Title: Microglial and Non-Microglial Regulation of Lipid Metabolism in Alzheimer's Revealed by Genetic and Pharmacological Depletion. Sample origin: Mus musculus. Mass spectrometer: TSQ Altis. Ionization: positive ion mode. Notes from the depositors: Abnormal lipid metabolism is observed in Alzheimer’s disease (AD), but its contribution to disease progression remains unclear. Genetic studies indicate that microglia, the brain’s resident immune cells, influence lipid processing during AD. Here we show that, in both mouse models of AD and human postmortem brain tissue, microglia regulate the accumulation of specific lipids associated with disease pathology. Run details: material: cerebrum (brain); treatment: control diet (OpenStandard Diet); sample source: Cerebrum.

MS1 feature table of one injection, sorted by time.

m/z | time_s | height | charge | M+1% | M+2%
967.8 | 383 | 2.2e5 | - | - | -
873.1 | 384 | 2.7e5 | - | - | -
879.0 | 384 | 2.4e5 | - | - | -
927.3 | 384 | 2.3e5 | - | - | -
980.7 | 384 | 2.3e5 | - | - | -
687.9 | 385 | 3.2e5 | - | - | -
874.9 | 385 | 2.6e5 | - | - | -
778.3 | 386 | 8.1e5 | - | - | -
714.6 | 386 | 3.0e5 | - | - | -
895.8 | 386 | 2.8e5 | - | - | -
977.5 | 386 | 2.7e5 | - | - | -
909.4 | 386 | 2.6e5 | - | - | -
982.8 | 386 | 2.5e5 | - | - | -
970.2 | 386 | 2.4e5 | - | - | -
904.4 | 386 | 2.4e5 | - | - | -
866.2 | 386 | 2.3e5 | - | - | -
922.6 | 386 | 2.3e5 | - | - | -
936.4 | 386 | 2.2e5 | - | - | -
718.4 | 386 | 2.9e5 | - | - | -
881.7 | 386 | 2.7e5 | - | - | -
976.6 | 386 | 2.7e5 | - | - | -
996.6 | 386 | 2.4e5 | - | - | -
613.5 | 387 | 9.0e5 | - | - | -
873.7 | 387 | 3.7e5 | - | - | -
872.2 | 387 | 3.6e5 | - | - | -
825.9 | 387 | 2.9e5 | - | - | -
999.0 | 387 | 2.6e5 | - | - | -
920.9 | 387 | 2.5e5 | - | - | -
949.3 | 387 | 2.3e5 | - | - | -
979.1 | 387 | 2.3e5 | - | - | -
966.8 | 388 | 3.0e5 | - | - | -
941.5 | 388 | 2.9e5 | - | - | -
968.7 | 388 | 2.6e5 | - | - | -
881.2 | 388 | 2.5e5 | - | - | -
644.6 | 389 | 5.8e5 | - | - | -
891.7 | 389 | 5.3e5 | 1 | 57 | -
890.7 | 389 | 3.2e5 | - | - | -
882.1 | 389 | 2.9e5 | - | - | -
918.9 | 389 | 2.5e5 | - | - | -
991.5 | 389 | 2.4e5 | - | - | -
948.8 | 389 | 2.4e5 | - | - | -
960.2 | 390 | 5.4e5 | 1 | 61 | -
608.4 | 390 | 3.4e5 | - | - | -
609.3 | 390 | 3.2e5 | 1 | 51 | -
828.2 | 390 | 3.1e5 | - | - | -
888.9 | 390 | 2.6e5 | - | - | -
863.1 | 390 | 2.5e5 | - | - | -
962.7 | 390 | 2.2e5 | - | - | -
946.5 | 390 | 2.1e5 | - | - | -
677.0 | 390 | 5.8e5 | - | - | -
748.9 | 390 | 5.0e5 | - | - | -
748.0 | 390 | 4.7e5 | - | - | -
846.1 | 390 | 3.4e5 | - | - | -
712.5 | 390 | 2.8e5 | - | - | -
935.0 | 390 | 2.8e5 | - | - | -
673.8 | 390 | 2.7e5 | - | - | -
728.7 | 390 | 2.5e5 | - | - | -
932.9 | 390 | 2.3e5 | - | - | -
951.8 | 390 | 2.3e5 | - | - | -
666.7 | 390 | 2.2e5 | - | - | -
635.1 | 390 | 2.1e5 | 1 | 55 | -
971.1 | 391 | 2.4e5 | - | - | -
720.1 | 391 | 2.4e5 | - | - | -
936.9 | 391 | 2.2e5 | - | - | -
952.1 | 392 | 3.3e5 | - | - | -
727.9 | 392 | 2.6e5 | - | - | -
704.3 | 392 | 2.5e5 | - | - | -
718.7 | 393 | 7.6e5 | - | - | -
674.3 | 393 | 6.1e5 | - | - | -
973.7 | 393 | 4.1e5 | - | - | -
972.7 | 393 | 3.1e5 | - | - | -
929.2 | 393 | 2.9e5 | - | - | -
904.7 | 393 | 2.8e5 | - | - | -
977.0 | 393 | 2.8e5 | - | - | -
713.5 | 394 | 3.6e5 | - | - | -
956.3 | 394 | 2.7e5 | - | - | -
627.6 | 394 | 2.6e5 | - | - | -
951.0 | 394 | 2.5e5 | - | - | -
998.6 | 394 | 4.0e5 | 1 | 76 | -
862.3 | 394 | 2.7e5 | - | - | -
988.3 | 394 | 2.4e5 | - | - | -
637.6 | 394 | 2.1e5 | - | - | -
700.4 | 395 | 1.2e6 | - | - | -
990.8 | 395 | 4.1e5 | - | - | -
685.8 | 395 | 2.7e5 | - | - | -
994.2 | 395 | 2.6e5 | - | - | -
925.4 | 395 | 2.4e5 | - | - | -
706.5 | 395 | 2.3e5 | - | - | -
946.1 | 395 | 2.2e5 | - | - | -
952.5 | 395 | 2.2e5 | - | - | -
952.8 | 396 | 2.2e5 | - | - | -
959.2 | 396 | 2.1e5 | - | - | -
983.8 | 397 | 3.4e5 | - | - | -
937.6 | 398 | 2.6e5 | - | - | -
677.4 | 398 | 2.4e5 | - | - | -
930.1 | 398 | 2.3e5 | - | - | -
928.7 | 398 | 3.6e5 | - | - | -
989.8 | 398 | 3.1e5 | - | - | -
941.7 | 398 | 3.0e5 | - | - | -
627.1 | 398 | 2.2e5 | - | - | -
981.4 | 398 | 2.2e5 | - | - | -
944.6 | 398 | 2.1e5 | - | - | -
961.4 | 398 | 2.1e5 | - | - | -
667.5 | 399 | 4.7e5 | - | - | -
674.8 | 399 | 2.9e5 | - | - | -
713.4 | 399 | 2.6e5 | - | - | -
877.3 | 399 | 2.4e5 | - | - | -
923.4 | 400 | 2.3e5 | - | - | -
921.3 | 401 | 3.9e5 | - | - | -
920.6 | 401 | 3.9e5 | - | - | -
944.1 | 401 | 2.5e5 | - | - | -
678.6 | 402 | 4.0e5 | - | - | -
979.9 | 402 | 3.4e5 | - | - | -
920.0 | 402 | 2.7e5 | - | - | -
719.2 | 402 | 2.6e5 | - | - | -
968.6 | 402 | 2.2e5 | - | - | -
968.1 | 402 | 2.1e5 | - | - | -
933.4 | 402 | 2.1e5 | 1 | 84 | -
618.9 | 402 | 2.1e5 | - | - | -
637.5 | 402 | 6.0e5 | - | - | -
986.9 | 402 | 3.9e5 | 1 | 64 | -
636.6 | 402 | 3.6e5 | - | - | -
868.2 | 402 | 2.5e5 | - | - | -
643.1 | 402 | 2.1e5 | - | - | -
889.4 | 403 | 2.5e5 | - | - | -
995.2 | 403 | 2.5e5 | - | - | -
621.6 | 403 | 2.3e5 | - | - | -
657.1 | 403 | 2.1e5 | - | - | -
911.1 | 403 | 2.1e5 | - | - | -
778.5 | 404 | 8.3e5 | - | - | -
745.7 | 404 | 4.7e5 | - | - | -
897.4 | 404 | 4.3e5 | - | - | -
895.8 | 404 | 3.6e5 | - | - | -
705.4 | 404 | 2.5e5 | - | - | -
611.1 | 404 | 2.3e5 | - | - | -
976.6 | 404 | 2.1e5 | - | - | -
895.5 | 405 | 6.3e5 | - | - | -
856.9 | 405 | 2.9e5 | - | - | -
892.7 | 405 | 2.6e5 | 1 | 86 | -
894.8 | 405 | 2.4e5 | - | - | -
958.0 | 405 | 2.3e5 | - | - | -
822.9 | 406 | 5.2e5 | - | - | -
688.9 | 406 | 2.7e5 | - | - | -
670.5 | 406 | 5.9e5 | - | - | -
913.9 | 406 | 5.4e5 | - | - | -
613.1 | 406 | 2.2e5 | - | - | -
873.5 | 406 | 2.2e5 | - | - | -
854.8 | 407 | 3.1e5 | - | - | -
958.8 | 407 | 2.4e5 | - | - | -
952.1 | 407 | 2.2e5 | - | - | -
975.5 | 407 | 2.2e5 | - | - | -
927.2 | 407 | 2.2e5 | - | - | -
941.7 | 408 | 3.1e5 | - | - | -
959.8 | 408 | 2.7e5 | - | - | -
998.3 | 408 | 2.7e5 | - | - | -
885.2 | 408 | 2.7e5 | - | - | -
869.2 | 408 | 2.4e5 | - | - | -
930.4 | 408 | 2.3e5 | - | - | -
711.8 | 409 | 3.2e5 | - | - | -
923.5 | 410 | 3.2e5 | - | - | -
728.3 | 410 | 2.8e5 | - | - | -
920.2 | 410 | 2.5e5 | - | - | -
967.1 | 410 | 4.6e5 | - | - | -
638.4 | 410 | 3.4e5 | - | - | -
639.6 | 410 | 3.1e5 | - | - | -
966.3 | 410 | 2.6e5 | - | - | -
640.5 | 410 | 2.3e5 | - | - | -
671.2 | 412 | 3.4e5 | 1 | 48 | -
860.4 | 412 | 3.3e5 | - | - | -
902.0 | 412 | 2.4e5 | - | - | -
871.8 | 414 | 3.6e5 | - | - | -
942.1 | 414 | 3.0e5 | - | - | -
944.2 | 414 | 3.0e5 | - | - | -
845.5 | 414 | 2.9e5 | - | - | -
997.5 | 414 | 2.6e5 | - | - | -
623.4 | 414 | 8.0e5 | - | - | -
929.6 | 414 | 2.7e5 | - | - | -
918.8 | 414 | 2.5e5 | - | - | -
890.2 | 414 | 2.3e5 | - | - | -
886.7 | 416 | 7.2e5 | - | - | -
